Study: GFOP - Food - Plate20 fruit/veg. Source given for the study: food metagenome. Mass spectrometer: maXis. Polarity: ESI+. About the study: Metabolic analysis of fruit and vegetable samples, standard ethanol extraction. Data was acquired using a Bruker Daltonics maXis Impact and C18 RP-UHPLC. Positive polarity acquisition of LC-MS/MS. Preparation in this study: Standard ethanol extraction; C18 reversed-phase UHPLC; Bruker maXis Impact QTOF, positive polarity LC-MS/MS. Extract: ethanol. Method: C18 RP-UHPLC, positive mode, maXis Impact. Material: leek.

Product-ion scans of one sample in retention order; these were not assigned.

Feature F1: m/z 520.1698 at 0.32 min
88.039 = 49; 89.043 = 2; 114.036 = 3; 132.047 = 3; 134.063 = 2; 136.075 = 1; 160.041 = 5; 162.076 = 2;
165.055 = 2; 176.055 = 3; 178.053 = 100; 179.057 = 9; 180.068 = 27; 181.070 = 2; 182.080 = 2; 214.069 = 3

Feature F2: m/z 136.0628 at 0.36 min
77.039 = 8; 91.055 = 18; 92.025 = 16; 93.028 = 2; 93.069 = 4; 94.041 = 5; 95.050 = 8; 103.053 = 19;
105.044 = 15; 106.047 = 3; 107.046 = 9; 109.052 = 7; 110.035 = 7; 118.067 = 2; 119.034 = 100; 120.039 = 8;
121.043 = 2; 121.065 = 14; 136.061 = 56

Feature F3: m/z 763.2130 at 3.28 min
130.050 = 34; 131.049 = 4; 150.040 = 40; 151.038 = 3; 152.034 = 3; 177.033 = 28; 236.041 = 30; 253.068 = 66;
254.070 = 10; 255.061 = 4; 307.076 = 22; 319.083 = 7; 364.101 = 3; 365.085 = 4; 377.140 = 3; 382.111 = 100;
383.113 = 19; 384.109 = 5; 404.095 = 3

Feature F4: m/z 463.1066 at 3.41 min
111.996 = 4; 113.003 = 8; 153.033 = 53; 153.089 = 3; 154.041 = 8; 155.032 = 3; 243.048 = 100; 244.051 = 15;
245.043 = 6

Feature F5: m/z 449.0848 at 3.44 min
158.997 = 5; 177.005 = 3; 194.997 = 3; 201.006 = 5; 219.017 = 10; 237.027 = 5; 243.016 = 3; 261.026 = 4;
287.055 = 100; 288.060 = 23; 361.020 = 6; 363.064 = 5; 381.069 = 9

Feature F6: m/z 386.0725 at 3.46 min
139.013 = 1; 139.044 = 29; 140.046 = 2; 171.018 = 8; 172.024 = 100; 173.026 = 10; 174.022 = 7; 287.053 = 5;
386.072 = 15

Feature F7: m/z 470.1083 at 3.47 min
84.046 = 5; 107.993 = 61; 111.026 = 5; 112.036 = 9; 113.042 = 60; 130.049 = 100; 131.052 = 22; 145.014 = 33;
147.076 = 5; 163.023 = 8; 174.003 = 13; 177.030 = 9; 179.048 = 5; 201.999 = 11; 211.020 = 79; 212.021 = 6;
213.016 = 5; 248.003 = 7; 265.030 = 32; 287.057 = 10; 323.037 = 10; 340.064 = 19

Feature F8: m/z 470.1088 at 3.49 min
84.044 = 5; 107.993 = 64; 109.989 = 7; 112.036 = 13; 113.041 = 83; 114.044 = 8; 130.049 = 100; 131.051 = 35;
145.015 = 35; 162.021 = 9; 163.022 = 4; 174.004 = 9; 179.050 = 6; 202.000 = 12; 211.019 = 67; 212.025 = 7;
213.015 = 5; 233.060 = 6; 265.033 = 24; 266.034 = 6; 323.035 = 7; 340.063 = 14

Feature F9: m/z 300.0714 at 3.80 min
107.071 = 11; 139.045 = 32; 140.052 = 100; 141.054 = 8; 171.017 = 63; 172.022 = 16; 173.014 = 7

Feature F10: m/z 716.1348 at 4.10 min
127.040 = 16; 219.017 = 9; 231.051 = 9; 237.027 = 10; 261.027 = 17; 279.038 = 12; 287.054 = 100; 288.059 = 18;
303.038 = 10; 309.036 = 23; 347.097 = 20; 371.097 = 9; 381.068 = 20; 389.106 = 94; 390.110 = 12; 415.085 = 12;
433.095 = 67; 633.147 = 12; 649.107 = 26; 675.155 = 42; 676.159 = 9; 691.120 = 15

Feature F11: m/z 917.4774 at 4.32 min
115.075 = 9; 127.040 = 5; 145.050 = 19; 163.059 = 15; 167.107 = 8; 177.053 = 14; 267.174 = 11; 269.190 = 17;
285.185 = 100; 286.190 = 27; 287.200 = 18; 297.222 = 8; 339.107 = 7; 411.286 = 15; 412.290 = 6; 429.300 = 82;
430.303 = 22; 591.349 = 10; 592.350 = 7; 755.423 = 5; 915.460 = 22; 917.468 = 11

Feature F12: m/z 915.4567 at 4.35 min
127.038 = 2; 145.048 = 2; 147.043 = 49; 148.048 = 4; 165.054 = 4; 285.186 = 5; 286.187 = 1; 287.055 = 100;
288.058 = 13; 289.061 = 1; 291.085 = 7; 309.097 = 34; 310.101 = 4; 429.300 = 3; 430.304 = 1; 471.151 = 2;
915.457 = 1

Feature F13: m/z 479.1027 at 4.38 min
147.044 = 100; 148.045 = 6; 158.997 = 17; 170.999 = 6; 177.009 = 9; 194.992 = 6; 201.006 = 12; 219.017 = 22;
237.028 = 7; 287.058 = 24; 288.058 = 6; 333.070 = 6; 361.026 = 6; 363.057 = 8; 381.068 = 5; 437.220 = 6

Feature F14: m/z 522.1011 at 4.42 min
147.044 = 81; 148.046 = 10; 177.005 = 8; 201.006 = 9; 213.007 = 5; 219.018 = 8; 237.032 = 13; 257.030 = 11;
279.045 = 6; 281.037 = 6; 285.027 = 10; 287.054 = 100; 288.056 = 25; 289.060 = 5; 299.046 = 6; 323.046 = 7;
343.026 = 10; 347.041 = 5; 365.054 = 13; 383.065 = 6; 431.022 = 27; 432.029 = 9

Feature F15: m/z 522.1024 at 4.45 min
119.050 = 5; 127.035 = 4; 147.044 = 62; 158.996 = 4; 201.010 = 5; 203.022 = 4; 216.981 = 5; 219.016 = 15;
237.033 = 13; 261.030 = 7; 265.027 = 4; 281.034 = 8; 287.056 = 100; 288.057 = 17; 289.060 = 6; 335.044 = 4;
343.024 = 8; 347.044 = 9; 365.061 = 6; 381.075 = 6; 383.060 = 5; 431.020 = 9

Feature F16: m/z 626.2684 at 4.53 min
253.195 = 25; 254.197 = 5; 283.244 = 4; 363.059 = 6; 381.072 = 3; 397.311 = 7; 423.080 = 14; 441.091 = 10;
476.994 = 3; 478.991 = 4; 536.239 = 5; 540.006 = 3; 541.010 = 9; 555.122 = 27; 556.127 = 7; 559.022 = 4;
573.133 = 20; 574.132 = 6; 622.032 = 5; 623.033 = 100; 624.034 = 29; 626.270 = 13

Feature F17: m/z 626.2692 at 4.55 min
253.195 = 6; 254.201 = 2; 363.059 = 2; 381.075 = 2; 397.313 = 2; 423.082 = 5; 441.097 = 3; 456.992 = 2;
476.998 = 3; 477.989 = 2; 478.988 = 3; 536.237 = 2; 540.005 = 3; 541.009 = 9; 542.008 = 3; 555.123 = 11;
559.020 = 5; 573.133 = 7; 622.033 = 8; 623.032 = 100; 624.034 = 25; 626.272 = 4

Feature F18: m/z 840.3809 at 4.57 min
85.027 = 7; 127.039 = 15; 129.053 = 25; 145.049 = 41; 147.043 = 100; 163.060 = 37; 167.101 = 6; 177.056 = 6;
239.093 = 7; 253.194 = 21; 271.202 = 7; 273.097 = 7; 287.055 = 46; 291.088 = 16; 309.098 = 59; 310.099 = 6;
325.109 = 12; 415.320 = 10; 577.371 = 8; 723.424 = 8; 739.424 = 11; 740.429 = 7

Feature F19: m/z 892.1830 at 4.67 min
127.040 = 8; 177.054 = 100; 178.058 = 14; 287.054 = 76; 288.057 = 15; 309.035 = 8; 321.099 = 13; 339.106 = 55;
340.111 = 11; 361.086 = 12; 395.068 = 14; 413.077 = 14; 437.077 = 13; 523.140 = 12; 557.119 = 10; 565.152 = 46;
566.159 = 10; 609.142 = 35; 825.151 = 21; 826.156 = 11; 851.207 = 25; 867.161 = 14

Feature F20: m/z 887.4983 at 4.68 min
127.036 = 17; 129.053 = 11; 145.049 = 26; 147.045 = 32; 163.064 = 16; 177.053 = 100; 178.056 = 11; 205.073 = 12;
253.196 = 32; 271.204 = 29; 272.209 = 15; 287.056 = 78; 287.203 = 15; 307.102 = 18; 309.097 = 20; 339.108 = 47;
363.306 = 11; 381.316 = 43; 382.315 = 13; 399.325 = 45; 535.142 = 17; 885.476 = 11

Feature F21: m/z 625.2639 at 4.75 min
331.953 = 1; 351.960 = 1; 393.972 = 3; 413.978 = 2; 415.972 = 2; 455.988 = 3; 475.995 = 3; 477.989 = 5;
540.005 = 11; 541.009 = 2; 558.016 = 4; 622.029 = 100; 623.032 = 24; 625.259 = 1

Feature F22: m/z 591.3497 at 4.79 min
115.073 = 2; 121.100 = 4; 127.036 = 2; 145.052 = 5; 189.090 = 5; 197.129 = 2; 202.050 = 3; 211.147 = 4;
212.158 = 3; 219.078 = 2; 227.180 = 3; 239.180 = 4; 240.183 = 2; 267.171 = 6; 285.185 = 100; 286.189 = 22;
297.221 = 3; 321.011 = 2; 411.291 = 3; 429.299 = 41; 430.303 = 11; 431.309 = 2

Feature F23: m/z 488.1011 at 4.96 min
84.044 = 9; 104.982 = 100; 105.985 = 6; 106.978 = 12; 116.018 = 8; 116.052 = 37; 130.051 = 10; 138.969 = 22;
140.966 = 7; 142.085 = 5; 147.030 = 14; 162.023 = 13; 170.080 = 45; 179.049 = 21; 181.018 = 12; 183.013 = 5;
202.052 = 40; 219.079 = 29; 220.085 = 7; 233.061 = 10; 273.088 = 6; 348.119 = 7

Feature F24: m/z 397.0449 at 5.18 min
97.010 = 5; 97.065 = 4; 101.039 = 8; 112.035 = 17; 113.042 = 100; 114.047 = 8; 130.044 = 9; 133.015 = 5;
145.014 = 51; 146.016 = 6; 194.995 = 6

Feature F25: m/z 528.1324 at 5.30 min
73.009 = 4; 101.042 = 6; 104.983 = 40; 115.057 = 11; 116.052 = 28; 142.082 = 5; 147.029 = 100; 148.033 = 13;
149.025 = 10; 162.022 = 5; 170.080 = 41; 171.083 = 4; 177.035 = 4; 179.048 = 15; 202.053 = 47; 203.056 = 5;
219.079 = 37; 221.046 = 4; 251.052 = 5; 273.087 = 7; 291.066 = 6; 348.120 = 19

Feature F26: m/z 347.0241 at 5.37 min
111.995 = 69; 185.006 = 100; 186.009 = 7; 187.001 = 5; 203.015 = 7; 257.010 = 17

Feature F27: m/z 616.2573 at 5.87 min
329.076 = 10; 331.959 = 10; 393.966 = 12; 396.184 = 14; 413.976 = 21; 423.077 = 8; 455.986 = 13; 475.996 = 15;
477.986 = 15; 540.003 = 38; 546.284 = 8; 550.233 = 15; 550.738 = 16; 551.231 = 11; 558.010 = 18; 616.255 = 100

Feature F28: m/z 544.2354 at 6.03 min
145.050 = 6; 158.996 = 6; 177.005 = 7; 269.191 = 7; 279.035 = 6; 329.081 = 9; 338.084 = 5; 345.048 = 5;
363.060 = 8; 381.071 = 8; 396.186 = 8; 397.187 = 11; 397.693 = 7; 423.079 = 20; 441.094 = 14; 463.206 = 8;
477.204 = 15; 478.215 = 33; 478.717 = 10; 479.216 = 6; 529.281 = 5; 544.235 = 100

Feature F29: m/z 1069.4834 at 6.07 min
133.050 = 2; 145.049 = 4; 163.060 = 8; 259.080 = 1; 295.100 = 5; 296.105 = 2; 297.219 = 2; 325.112 = 5;
411.289 = 3; 412.295 = 4; 413.302 = 4; 429.301 = 7; 430.304 = 7; 431.311 = 5; 543.227 = 11; 543.727 = 6;
544.232 = 3; 1066.477 = 4; 1066.977 = 6; 1067.481 = 5; 1067.977 = 4; 1069.484 = 100

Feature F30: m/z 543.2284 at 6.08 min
127.037 = 9; 159.001 = 6; 177.009 = 6; 191.040 = 6; 219.016 = 6; 263.056 = 8; 285.180 = 7; 329.081 = 16;
363.055 = 9; 381.069 = 7; 396.180 = 26; 396.687 = 13; 397.182 = 7; 423.083 = 22; 441.094 = 7; 462.199 = 9;
462.709 = 8; 477.206 = 49; 477.712 = 22; 478.215 = 14; 521.276 = 12; 543.227 = 100

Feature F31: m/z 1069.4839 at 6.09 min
115.041 = 3; 133.048 = 6; 145.048 = 12; 163.058 = 13; 259.081 = 6; 287.201 = 6; 295.102 = 17; 325.115 = 11;
326.118 = 3; 395.290 = 4; 411.286 = 3; 413.305 = 20; 414.308 = 7; 429.297 = 8; 430.308 = 6; 431.315 = 31;
432.321 = 12; 543.226 = 4; 544.231 = 4; 593.365 = 8; 594.371 = 3; 1069.484 = 100

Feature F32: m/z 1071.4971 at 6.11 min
115.040 = 3; 127.041 = 2; 133.049 = 2; 145.052 = 4; 163.061 = 5; 287.199 = 2; 295.102 = 3; 325.109 = 2;
413.308 = 6; 414.311 = 4; 415.312 = 2; 431.320 = 9; 432.323 = 7; 433.317 = 3; 543.727 = 2; 544.239 = 6;
544.744 = 2; 1067.986 = 2; 1068.506 = 4; 1068.995 = 4; 1069.482 = 41; 1071.500 = 100

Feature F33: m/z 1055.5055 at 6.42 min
133.050 = 2; 145.048 = 3; 163.059 = 4; 164.061 = 1; 241.072 = 1; 253.195 = 1; 271.208 = 1; 284.246 = 1;
295.101 = 3; 296.102 = 1; 325.113 = 1; 397.309 = 5; 398.313 = 4; 399.322 = 2; 415.321 = 4; 416.321 = 2;
417.325 = 2; 536.240 = 1; 578.378 = 2; 1052.485 = 2; 1053.507 = 1; 1055.505 = 100

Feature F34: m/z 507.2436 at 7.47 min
113.043 = 5; 121.103 = 5; 124.937 = 14; 170.979 = 52; 205.026 = 5; 227.006 = 11; 245.015 = 5; 263.022 = 4;
337.273 = 45; 338.274 = 5; 461.209 = 17; 462.202 = 5; 507.245 = 100

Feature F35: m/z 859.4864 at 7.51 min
255.164 = 2; 283.015 = 2; 335.256 = 7; 336.260 = 2; 485.267 = 2; 507.250 = 3; 549.275 = 2; 551.280 = 4;
859.481 = 100

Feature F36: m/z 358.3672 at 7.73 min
340.359 = 15; 358.368 = 100

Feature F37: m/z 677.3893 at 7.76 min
184.072 = 78; 399.164 = 12; 400.169 = 3; 505.357 = 4; 519.293 = 8; 520.293 = 5; 674.446 = 9; 677.387 = 100

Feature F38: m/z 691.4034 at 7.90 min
109.101 = 3; 229.143 = 5; 413.182 = 7; 519.293 = 11; 691.402 = 100

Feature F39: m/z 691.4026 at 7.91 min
184.075 = 2; 229.142 = 3; 336.267 = 1; 413.178 = 9; 519.292 = 11; 520.292 = 3; 691.404 = 100

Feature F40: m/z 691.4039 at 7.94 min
101.023 = 1; 109.103 = 1; 121.100 = 1; 184.070 = 2; 195.099 = 1; 261.220 = 1; 313.272 = 1; 335.259 = 2;
413.178 = 9; 414.180 = 2; 437.145 = 1; 467.369 = 2; 497.314 = 1; 509.263 = 1; 519.292 = 15; 520.292 = 3;
529.353 = 1; 691.402 = 100

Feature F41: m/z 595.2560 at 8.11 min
462.209 = 2; 475.220 = 2; 507.199 = 2; 507.239 = 2; 535.234 = 23; 536.235 = 7; 537.238 = 3; 567.255 = 6;
568.267 = 3; 595.255 = 100

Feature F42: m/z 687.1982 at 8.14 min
113.041 = 4; 553.222 = 30; 554.227 = 16; 575.203 = 100; 576.211 = 29; 577.209 = 6; 585.176 = 7; 619.195 = 17;
620.193 = 5; 629.225 = 5; 651.221 = 7; 685.413 = 6

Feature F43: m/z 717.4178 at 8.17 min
184.072 = 16; 221.111 = 1; 259.154 = 4; 261.222 = 1; 335.255 = 5; 336.259 = 1; 337.268 = 1; 439.196 = 7;
517.378 = 1; 519.294 = 13; 519.368 = 2; 520.294 = 5; 714.471 = 3; 715.397 = 1; 715.461 = 1; 717.419 = 100

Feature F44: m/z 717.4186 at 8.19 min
125.098 = 1; 163.114 = 1; 184.073 = 22; 185.075 = 2; 255.165 = 1; 259.152 = 4; 335.256 = 6; 439.191 = 8;
440.197 = 2; 441.201 = 1; 443.192 = 2; 519.296 = 9; 519.375 = 1; 520.295 = 2; 714.477 = 3; 715.470 = 2;
717.420 = 100

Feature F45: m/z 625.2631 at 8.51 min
331.953 = 1; 351.958 = 1; 393.971 = 2; 413.978 = 2; 415.971 = 1; 455.988 = 3; 475.994 = 3; 477.987 = 4;
540.005 = 10; 541.007 = 2; 558.015 = 4; 621.907 = 1; 622.028 = 100; 623.032 = 26; 625.266 = 2

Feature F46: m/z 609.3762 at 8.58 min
97.101 = 7; 107.086 = 4; 125.095 = 27; 135.077 = 6; 155.009 = 5; 171.103 = 14; 183.038 = 14; 189.111 = 12;
190.116 = 7; 227.128 = 16; 228.129 = 4; 239.239 = 11; 313.270 = 13; 314.279 = 5; 465.354 = 8; 483.367 = 100;
484.366 = 33; 607.262 = 11

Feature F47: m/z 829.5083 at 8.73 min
184.074 = 5; 283.019 = 3; 507.408 = 3; 519.295 = 11; 520.302 = 3; 551.284 = 5; 573.494 = 3; 687.635 = 3;
769.468 = 10; 827.485 = 4; 829.508 = 100

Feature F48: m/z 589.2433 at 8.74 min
131.051 = 1; 485.229 = 4; 486.233 = 1; 488.264 = 1; 518.224 = 1; 529.222 = 9; 530.230 = 6; 531.236 = 5;
532.245 = 4; 533.258 = 4; 589.244 = 100

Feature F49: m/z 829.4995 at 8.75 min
184.074 = 42; 283.020 = 5; 569.409 = 9; 570.423 = 5; 769.450 = 8; 770.492 = 7; 827.487 = 10; 829.511 = 100

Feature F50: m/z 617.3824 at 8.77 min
95.086 = 2; 109.101 = 6; 155.106 = 4; 173.117 = 2; 229.144 = 2; 263.234 = 2; 393.969 = 3; 413.975 = 2;
415.973 = 3; 455.987 = 4; 475.991 = 4; 477.990 = 8; 491.374 = 32; 492.376 = 10; 493.376 = 2; 519.403 = 3;
539.242 = 100; 540.005 = 19; 540.245 = 32; 541.248 = 6; 558.015 = 6; 615.255 = 3

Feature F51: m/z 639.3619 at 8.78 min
148.998 = 32; 263.239 = 5; 337.021 = 9; 393.088 = 19; 467.242 = 6; 469.116 = 5; 491.374 = 12; 492.380 = 7;
511.396 = 8; 513.355 = 100; 514.360 = 44; 515.356 = 13; 525.174 = 14; 541.388 = 12; 543.390 = 5; 561.220 = 11;
581.241 = 50; 582.249 = 22; 637.309 = 31; 639.361 = 69

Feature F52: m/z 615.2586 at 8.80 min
95.085 = 1; 109.101 = 6; 123.117 = 1; 155.109 = 3; 173.118 = 2; 183.042 = 2; 229.144 = 2; 263.236 = 2;
337.277 = 1; 491.373 = 21; 492.376 = 6; 493.377 = 1; 510.199 = 1; 519.405 = 2; 539.241 = 100; 540.244 = 38;
541.250 = 8; 542.250 = 1; 615.258 = 3

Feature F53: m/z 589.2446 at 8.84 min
335.253 = 4; 447.221 = 5; 459.221 = 5; 460.226 = 17; 461.231 = 6; 462.245 = 6; 473.225 = 3; 485.238 = 3;
492.258 = 7; 505.227 = 13; 519.242 = 3; 529.222 = 8; 530.234 = 5; 531.239 = 6; 532.242 = 3; 533.254 = 100;
534.262 = 17; 561.250 = 7; 564.238 = 8; 565.285 = 6; 575.273 = 3; 589.243 = 43

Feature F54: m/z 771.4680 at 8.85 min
173.134 = 1; 184.070 = 1; 275.164 = 1; 277.179 = 1; 335.261 = 1; 336.262 = 1; 493.239 = 5; 494.247 = 2;
519.293 = 8; 520.295 = 3; 521.297 = 1; 570.417 = 1; 571.442 = 1; 599.494 = 1; 611.416 = 1; 611.448 = 1;
651.415 = 1; 769.480 = 3; 771.466 = 100

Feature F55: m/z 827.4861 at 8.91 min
309.282 = 2; 331.189 = 3; 519.289 = 8; 520.292 = 3; 549.266 = 4; 550.270 = 2; 700.619 = 2; 769.475 = 6;
770.472 = 2; 827.492 = 100

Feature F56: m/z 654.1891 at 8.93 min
149.134 = 3; 494.156 = 7; 495.150 = 2; 496.151 = 3; 520.128 = 2; 521.143 = 2; 522.153 = 4; 525.417 = 2;
529.388 = 9; 530.400 = 3; 539.243 = 29; 540.179 = 2; 540.246 = 11; 541.244 = 2; 594.167 = 100; 595.170 = 39;
596.167 = 54; 597.169 = 11; 598.172 = 2; 615.260 = 4; 616.264 = 3; 654.196 = 5

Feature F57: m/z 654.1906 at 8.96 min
107.086 = 2; 493.105 = 2; 494.156 = 11; 495.160 = 5; 496.155 = 6; 497.157 = 2; 506.118 = 2; 521.142 = 4;
522.143 = 3; 524.141 = 3; 529.390 = 8; 530.394 = 3; 537.172 = 2; 539.241 = 7; 540.250 = 3; 594.169 = 100;
595.172 = 39; 596.168 = 48; 597.171 = 15; 598.180 = 2; 615.259 = 3; 654.196 = 5

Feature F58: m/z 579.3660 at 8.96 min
95.086 = 26; 141.091 = 11; 142.091 = 5; 183.042 = 13; 215.124 = 6; 239.236 = 9; 313.280 = 7; 314.283 = 5;
453.356 = 100; 454.359 = 35; 455.357 = 5

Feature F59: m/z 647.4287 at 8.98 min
83.085 = 4; 95.087 = 6; 137.132 = 4; 149.131 = 13; 155.012 = 4; 163.152 = 3; 167.143 = 9; 183.042 = 13;
241.179 = 13; 259.188 = 5; 263.238 = 10; 309.282 = 6; 337.278 = 13; 338.278 = 4; 518.387 = 5; 521.337 = 4;
521.419 = 100; 522.424 = 46; 523.421 = 6; 524.427 = 3

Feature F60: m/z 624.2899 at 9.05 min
393.973 = 2; 415.973 = 1; 455.988 = 1; 475.995 = 2; 477.988 = 4; 540.005 = 10; 541.008 = 1; 558.016 = 3;
563.266 = 5; 564.270 = 2; 622.029 = 100; 624.288 = 8
